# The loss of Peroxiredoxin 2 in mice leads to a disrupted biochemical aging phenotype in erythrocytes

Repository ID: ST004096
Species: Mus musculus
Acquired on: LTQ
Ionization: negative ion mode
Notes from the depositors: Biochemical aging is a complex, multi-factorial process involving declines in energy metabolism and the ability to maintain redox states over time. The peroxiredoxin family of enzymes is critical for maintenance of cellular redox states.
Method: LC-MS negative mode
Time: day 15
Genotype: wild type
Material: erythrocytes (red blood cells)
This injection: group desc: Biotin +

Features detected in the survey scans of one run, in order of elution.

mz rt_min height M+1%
418.7 3.52 1.2e3 -
494.1 3.52 1.2e3 -
144.3 3.53 9.2e3 -
464.0 3.53 1.7e3 41
250.2 3.53 1.4e3 -
493.2 3.53 1.2e3 -
407.6 3.53 1.0e3 -
431.1 3.53 1.0e3 -
441.7 3.54 1.5e3 -
670.4 3.54 1.3e3 -
484.6 3.54 1.2e3 -
436.4 3.54 1.2e3 -
294.2 3.54 1.1e3 -
349.8 3.54 1.1e3 -
442.6 3.54 9.6e2 -
228.3 3.55 4.6e3 -
246.2 3.56 2.1e3 -
301.0 3.56 1.2e3 -
267.3 3.56 1.1e3 -
327.0 3.56 1.0e3 -
539.2 3.56 9.7e2 -
202.3 3.57 2.3e3 -
390.9 3.57 1.0e3 -
384.5 3.57 1.2e3 -
419.0 3.57 1.1e3 -
174.2 3.58 1.5e3 -
415.6 3.58 1.0e3 -
286.9 3.59 1.4e3 -
272.6 3.59 1.3e3 -
221.0 3.60 4.0e3 -
434.7 3.60 1.3e3 -
328.1 3.60 1.2e3 -
512.4 3.60 1.0e3 -
447.7 3.60 9.8e2 -
328.5 3.61 2.8e3 -
492.2 3.61 1.3e3 -
344.6 3.61 1.2e3 -
293.1 3.61 1.0e3 -
513.1 3.62 4.0e3 43
268.4 3.62 1.1e3 -
